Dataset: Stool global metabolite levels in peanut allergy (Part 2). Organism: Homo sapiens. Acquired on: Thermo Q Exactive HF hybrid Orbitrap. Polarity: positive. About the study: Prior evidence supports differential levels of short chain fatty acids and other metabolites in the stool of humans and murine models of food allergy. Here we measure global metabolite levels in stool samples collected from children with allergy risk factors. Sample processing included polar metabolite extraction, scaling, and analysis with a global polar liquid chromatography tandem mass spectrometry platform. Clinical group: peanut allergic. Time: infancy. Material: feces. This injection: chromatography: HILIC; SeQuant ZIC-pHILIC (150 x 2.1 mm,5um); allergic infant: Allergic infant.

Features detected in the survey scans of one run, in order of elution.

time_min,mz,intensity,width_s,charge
10.31,246.1802,2.1e5,13,-
10.31,315.1567,2.1e5,12,-
10.31,232.0828,2.0e5,20,-
10.31,102.0556,1.8e5,14,-
10.34,302.0855,5.1e5,19,1
10.34,112.0399,1.9e5,24,-
10.36,276.1180,3.2e5,20,-
10.36,351.1286,3.1e5,13,-
10.36,275.0941,2.2e5,20,-
10.36,129.0550,1.7e5,10,-
10.36,281.1511,1.5e5,16,-
10.39,243.1460,4.6e5,13,-
10.39,276.1203,3.8e5,16,-
10.39,259.0938,2.8e5,16,-
10.39,259.0915,2.6e5,13,-
10.39,148.0803,1.5e5,13,-
10.39,315.1539,1.5e5,16,-
10.39,262.1301,1.4e5,23,-
10.39,346.1731,1.4e5,15,-
10.41,83.0611,8.4e5,95,-
10.41,251.1232,7.3e5,18,1
10.41,205.0824,6.2e5,9,-
10.41,231.1335,4.9e5,13,-
10.41,171.1134,3.7e5,30,-
10.41,256.0939,3.0e5,13,-
10.41,164.0675,1.8e5,17,-
10.41,188.0924,1.6e5,16,-
10.41,204.1237,1.6e5,15,-
10.41,157.0613,1.2e5,7,-
10.44,247.1292,8.3e5,16,1
10.44,301.1038,4.9e5,15,1
10.44,231.1347,4.7e5,13,-
10.44,318.1311,4.1e5,15,-
10.44,192.1235,4.1e5,21,-
10.44,256.0918,2.5e5,12,-
10.44,326.1430,2.5e5,43,-
10.44,270.1073,2.1e5,21,-
10.44,214.0912,1.8e5,58,-
10.44,346.1694,1.5e5,20,-
10.44,333.1003,1.4e5,13,-
10.46,132.0661,8.4e5,12,-
10.46,318.1283,3.7e5,16,-
10.46,243.1446,3.5e5,15,-
10.46,200.1134,3.3e5,15,-
10.46,247.0917,2.5e5,21,-
10.46,326.1462,2.2e5,33,-
10.46,293.1047,2.0e5,20,1
10.46,365.1802,1.7e5,15,-
10.46,365.1839,1.7e5,18,-
10.46,165.0763,1.6e5,12,-
10.46,641.2025,1.5e5,14,1
10.46,262.1273,1.4e5,22,-
10.46,129.0552,1.4e5,16,-
10.46,321.1477,1.3e5,18,-
10.49,144.0661,4.7e5,13,-
10.49,238.0934,2.0e5,13,-
10.49,234.1325,1.3e5,40,-
10.51,342.1647,5.4e5,19,1
10.51,261.1437,4.4e5,16,1
10.51,213.0987,3.5e5,31,-
10.51,247.0937,3.0e5,20,1
10.51,166.0868,3.0e5,64,-
10.51,238.0915,2.2e5,12,-
10.51,171.1497,1.9e5,37,-
10.51,270.1098,1.6e5,26,-
10.51,258.1325,1.6e5,23,-
10.51,220.0821,1.5e5,13,-
10.51,147.0659,1.2e5,19,-
10.54,90.0557,5.0e5,13,-
10.54,216.0873,1.9e5,28,-
10.54,234.1350,1.7e5,30,-
10.54,258.1351,1.5e5,26,-
10.54,129.0555,1.4e5,12,-
10.54,319.1487,1.3e5,30,-
10.54,253.0808,1.3e5,17,-
10.54,256.0836,1.2e5,23,-
10.56,342.1673,6.5e5,17,1
10.56,261.1457,4.5e5,13,1
10.56,253.0833,1.5e5,10,-
10.59,153.0412,8.9e5,11,-
10.59,206.1027,7.4e5,15,1
10.59,352.1602,2.7e5,18,-
10.59,130.0866,1.8e5,11,-
10.59,306.1201,1.5e5,28,-
10.59,157.0614,1.3e5,36,-
10.61,224.1132,7.8e5,27,-
10.61,176.0566,5.6e5,9,-
10.61,204.1430,5.1e5,17,-
10.61,260.1596,2.1e5,14,-
10.61,255.1354,1.4e5,24,-
10.63,255.1328,1.3e5,24,-
10.65,169.0977,2.5e5,38,-
10.65,274.1411,2.0e5,22,-
10.65,260.1618,2.0e5,17,-
10.65,173.0928,1.7e5,14,-
10.65,306.1168,1.5e5,26,-
10.65,228.0991,1.5e5,21,-
10.65,176.0509,1.5e5,33,-
10.67,270.0984,3.9e5,18,1
10.67,254.0782,3.5e5,18,1
10.67,163.1334,2.9e5,35,-
10.67,187.1082,2.6e5,17,-
10.67,152.1286,2.6e5,14,-
10.67,258.1079,2.3e5,18,-
10.67,259.1279,2.1e5,22,-
10.67,274.1385,1.9e5,30,-
10.67,272.1256,1.7e5,17,-
10.67,191.1028,1.7e5,14,-
10.67,202.1079,1.5e5,21,-
10.67,364.1481,1.5e5,24,1
10.67,103.1237,1.5e5,6,-
10.67,190.1437,1.2e5,19,-
10.69,86.0971,4.3e5,57,-
10.69,133.0614,4.1e5,12,-
10.69,270.0962,3.3e5,19,1
10.69,174.0881,3.2e5,17,-
10.69,198.0975,2.8e5,7,-
10.69,180.1596,1.3e5,66,-
10.69,228.0970,1.3e5,17,-
10.72,254.0762,2.9e5,18,1
10.72,259.1302,2.1e5,19,-
10.72,272.1229,1.8e5,18,-
10.74,133.0323,2.9e5,10,-
10.74,355.1517,2.1e5,17,1
10.74,335.1795,1.3e5,31,-
10.74,170.0928,1.3e5,15,-
10.77,114.0919,7.1e5,47,-
10.77,213.0985,3.7e5,51,-
10.77,233.1125,3.3e5,17,-
10.77,241.0912,1.9e5,17,-
10.77,211.1084,1.6e5,10,-
10.77,325.1379,1.5e5,17,-
10.77,325.1413,1.4e5,12,-
10.79,222.0975,8.7e5,15,-
10.79,190.0715,5.3e5,15,-
10.79,180.0870,4.6e5,19,-
10.79,173.1291,4.0e5,18,-
10.79,355.1483,2.6e5,17,-
10.79,274.1299,2.5e5,14,1
10.79,190.1081,2.0e5,20,-
10.79,234.0783,1.8e5,29,-
10.79,335.1832,1.3e5,29,-
10.79,277.1381,1.2e5,27,-
10.81,407.1644,6.9e5,15,1
10.81,236.1137,5.2e5,18,1
10.81,147.0846,4.8e5,13,-
10.81,338.1462,2.8e5,46,1
10.81,274.1273,2.4e5,11,1
10.81,103.1236,2.3e5,32,-
10.81,175.0721,2.1e5,18,-
10.81,303.1204,1.3e5,13,-
10.83,236.1122,4.2e5,21,1
10.83,202.1079,3.0e5,10,-
10.83,406.1300,3.0e5,23,1
10.83,406.1343,2.7e5,20,1
10.83,212.1118,2.1e5,13,-
10.83,308.1232,2.0e5,19,-
10.83,217.0681,1.9e5,16,-
10.83,246.1826,1.6e5,18,-
10.83,234.0761,1.4e5,33,-
10.83,185.1656,1.4e5,26,-
10.86,120.0896,3.1e5,4,-
10.86,233.1142,3.0e5,30,-
10.86,246.1802,2.2e5,19,-
10.86,217.0695,1.7e5,12,-
10.86,287.1416,1.6e5,19,-
10.88,212.1137,1.7e5,16,-
10.91,250.1294,5.6e5,8,-
10.91,395.1827,3.4e5,18,1
10.91,274.0909,2.4e5,18,-
10.91,282.0959,1.6e5,17,-
10.91,308.1202,1.5e5,18,-
10.93,144.9827,3.6e5,42,-
10.93,358.1591,3.4e5,14,1
10.93,358.1625,3.0e5,14,1
10.93,308.1324,3.0e5,19,-
10.93,123.0409,2.8e5,30,-
10.93,202.1081,2.3e5,14,-
10.93,219.1332,2.1e5,17,-
10.93,209.0924,2.1e5,6,-
10.93,282.0989,1.6e5,18,-
10.93,230.6285,1.6e5,18,-
10.93,273.1794,1.5e5,15,-
10.93,195.1108,1.5e5,13,-
10.93,205.0824,1.5e5,17,-
10.93,202.0711,1.4e5,15,-
10.93,142.0922,1.4e5,15,-
10.93,235.0994,1.3e5,13,-
10.96,120.0420,4.9e5,15,3
10.96,139.0184,4.6e5,77,-
10.96,118.0798,4.5e5,12,-
10.96,110.0718,4.1e5,18,-
10.96,140.0711,3.9e5,30,-
10.96,162.6000,3.0e5,12,-
10.96,338.1428,2.9e5,31,-
10.96,395.1870,2.9e5,21,1
10.96,341.1335,2.6e5,15,-
10.96,219.1348,2.5e5,15,-
10.96,163.1333,2.5e5,26,-
10.96,169.0976,2.4e5,15,-
10.96,176.0496,2.3e5,21,-
10.96,387.1819,2.1e5,19,-
10.96,173.1292,2.0e5,10,-
10.96,180.0691,1.9e5,14,-
10.96,107.0660,1.8e5,14,-
10.96,301.1490,1.8e5,16,-
10.96,230.6303,1.5e5,17,-
10.99,192.0870,7.2e5,24,1
10.99,118.0796,3.9e5,14,-
10.99,387.1771,2.7e5,14,-
10.99,171.1133,2.6e5,20,-
10.99,209.0927,2.5e5,8,-
10.99,411.1989,1.9e5,21,-
10.99,273.1820,1.7e5,15,-
10.99,178.0590,1.7e5,11,-
10.99,373.1699,1.6e5,24,-
10.99,97.0291,1.5e5,15,-
10.99,174.0764,1.4e5,12,-
10.99,424.1802,1.3e5,18,-
11.01,247.1297,7.8e5,15,1
11.01,168.1022,5.5e5,20,-
11.01,198.0743,4.7e5,15,-
11.01,164.0856,3.9e5,18,-
11.01,303.1678,2.3e5,13,-
11.01,152.1286,2.2e5,31,-
11.01,176.1335,2.2e5,15,-
11.01,342.1413,2.1e5,63,-
11.01,341.1373,2.0e5,15,-
11.01,448.2021,2.0e5,30,-
11.01,195.1116,1.9e5,21,-
11.01,305.1325,1.9e5,20,-
11.01,301.1521,1.7e5,18,-
11.01,389.1644,1.5e5,25,-
11.01,191.0782,1.5e5,8,-
11.04,247.1279,7.4e5,14,1
11.04,134.0891,5.4e5,14,-
11.04,231.0985,4.7e5,20,1
11.04,220.0809,4.6e5,21,-
11.04,206.1029,2.8e5,20,-
11.04,303.1647,2.3e5,11,-
11.04,289.1098,2.1e5,17,-
11.04,111.0446,1.9e5,15,-
11.04,90.0708,1.8e5,8,-
11.04,411.1941,1.6e5,22,-
11.04,305.1355,1.6e5,21,-
11.04,321.1282,1.4e5,15,-
11.07,220.0824,3.9e5,24,-
11.07,146.0492,2.3e5,16,-
11.07,129.0550,1.8e5,15,-
11.07,88.0764,1.3e5,12,-
11.09,90.0707,7.2e5,9,-
11.09,231.0967,4.2e5,16,1
11.11,264.1956,3.9e5,9,-
11.11,448.2072,1.9e5,24,-
11.11,186.0745,1.5e5,15,-
11.11,346.1771,1.3e5,14,-
11.13,128.0711,5.5e5,19,-
11.13,235.0796,5.4e5,16,-
11.13,264.0408,3.9e5,16,-
11.13,277.1043,3.4e5,40,-
11.13,144.9827,2.9e5,13,-
11.13,129.0552,2.1e5,17,-
11.13,103.1237,1.9e5,10,-
11.13,198.0438,1.7e5,16,-
11.13,297.1064,1.6e5,10,-
11.13,260.1616,1.6e5,18,-
11.13,186.0739,1.5e5,14,-
11.16,317.0941,6.0e5,14,1
11.16,278.1245,5.9e5,18,1
11.16,235.0780,5.5e5,13,-
11.16,168.1024,2.5e5,19,-
11.16,198.0424,2.2e5,10,-
11.16,90.0864,2.2e5,19,-
11.16,161.0922,1.8e5,12,-
11.16,238.0733,1.7e5,11,-
11.16,169.0975,1.7e5,9,-
11.16,110.0604,1.6e5,22,-
11.16,307.1484,1.5e5,6,-
11.16,520.2034,1.3e5,13,-
11.16,260.1591,1.3e5,22,-
11.18,264.1985,2.6e5,10,-
11.18,130.0691,2.1e5,12,-
11.18,146.0499,1.6e5,15,-
11.18,205.0824,1.4e5,15,-
11.18,146.1138,1.4e5,21,-
11.21,317.0967,6.9e5,16,1
11.21,264.0425,3.6e5,15,-
11.21,90.2592,2.3e5,13,-
11.21,265.1149,2.2e5,22,-
11.21,111.0448,1.5e5,15,-
11.21,238.0755,1.4e5,16,-
11.23,278.1222,7.2e5,16,-
11.23,251.1123,7.1e5,10,-
11.23,296.1151,3.0e5,16,-
11.23,89.8527,2.3e5,13,-
11.23,259.0917,2.1e5,17,-
11.23,268.1037,1.7e5,30,-
11.23,230.1264,1.7e5,14,-
11.23,81.0535,1.5e5,23,-
11.23,88.0764,1.5e5,14,-
11.23,100.1126,1.3e5,6,-
11.26,91.0526,7.3e5,16,-
11.26,90.0716,6.0e5,7,-
11.26,251.1103,5.5e5,14,-
11.26,135.1022,5.0e5,13,-
11.26,230.0967,4.9e5,18,-
11.26,457.2500,4.8e5,12,1
11.26,102.0919,3.8e5,17,-
11.26,273.1570,2.6e5,16,-
11.26,273.1540,2.4e5,19,-
11.26,192.0874,2.4e5,13,-
11.26,261.1458,1.8e5,15,-
11.26,192.1233,1.8e5,21,-
11.26,148.0039,1.7e5,4,-
11.26,158.1180,1.5e5,6,-
11.26,259.1414,1.4e5,14,-
11.26,245.2044,1.3e5,12,-
11.26,173.1289,1.3e5,9,-
11.28,203.0535,5.1e5,8,-
11.28,230.0948,3.4e5,14,-
11.28,203.1035,2.9e5,24,-
11.28,88.0400,2.1e5,15,-
11.28,117.0662,1.8e5,16,-
11.28,259.1389,1.5e5,16,-
11.28,205.0825,1.4e5,9,-
11.28,240.1416,1.4e5,14,-
11.28,474.1710,1.3e5,12,-
11.30,214.0916,1.8e5,53,-
11.33,354.1645,5.5e5,14,1
11.33,353.1535,1.9e5,11,-
11.33,324.1294,1.5e5,10,-
11.33,261.1433,1.4e5,19,-
11.33,927.1156,1.3e5,9,-
11.36,239.1382,9.3e5,17,1
11.36,148.0431,4.7e5,16,-
11.36,280.1208,4.6e5,11,-
11.36,354.1676,4.0e5,18,1
11.36,177.0957,3.9e5,14,-
11.36,384.1479,3.1e5,17,-
11.36,203.1019,2.7e5,21,-
11.36,288.1202,2.6e5,18,-
11.36,401.1189,2.1e5,11,-
11.36,259.0933,1.9e5,24,-
11.36,190.1061,1.5e5,6,-
11.36,269.1493,1.4e5,9,-
11.38,177.5868,8.1e5,14,2
11.38,132.0660,4.7e5,17,-
11.38,144.0660,4.0e5,12,-
11.38,114.0919,3.9e5,17,-
11.38,302.1360,3.7e5,20,1
11.38,204.0866,3.6e5,33,-
11.38,302.1329,3.6e5,23,1
11.38,401.1147,3.2e5,9,-
11.38,379.1331,3.1e5,8,-
11.38,384.1523,2.7e5,18,-
11.38,248.1117,2.4e5,17,-
11.38,389.2122,2.3e5,24,-
11.38,248.1138,2.3e5,14,-
11.38,389.2159,2.2e5,31,-
11.38,213.0557,2.2e5,9,-
11.38,130.0239,1.9e5,24,-
11.38,208.0646,1.8e5,15,-
11.41,206.1029,7.9e5,17,1
11.41,116.0711,4.0e5,28,-
11.41,267.1255,3.6e5,20,-
11.41,171.1131,2.5e5,24,-
11.41,161.0924,2.5e5,19,-
11.41,84.0813,2.4e5,6,-
11.41,315.0837,2.3e5,9,-
11.41,236.1849,2.2e5,8,-
11.41,127.0218,1.9e5,14,-
11.41,189.4498,1.7e5,15,-
11.41,189.9761,1.6e5,11,-
11.41,291.1532,1.4e5,11,-
11.43,270.1158,6.1e5,19,-
11.43,256.0938,2.7e5,14,-
11.43,74.0972,2.1e5,28,-
11.43,196.1180,1.7e5,12,-
11.43,208.0634,1.6e5,9,-
11.43,309.1275,1.5e5,6,-
11.43,178.1079,1.3e5,18,-
11.46,129.0665,6.2e5,9,-
11.46,333.1638,4.3e5,11,-
11.46,127.0254,4.2e5,12,-
11.46,125.9965,4.0e5,11,-
11.46,268.1012,2.6e5,18,-
11.46,190.6950,1.6e5,12,-
11.46,376.0498,1.5e5,8,-
11.49,84.0814,6.5e5,6,-
11.49,126.0474,3.6e5,12,-
11.49,204.0875,2.2e5,15,-
11.49,123.0408,1.7e5,23,-
11.49,183.0866,1.3e5,7,-
11.51,267.0963,7.7e5,17,-
11.51,165.0884,3.9e5,19,-
11.51,171.1494,3.3e5,37,-
11.51,256.0917,3.0e5,14,-
11.51,404.1742,2.4e5,16,-
11.51,166.0867,2.4e5,29,-
11.51,404.1781,2.3e5,14,-
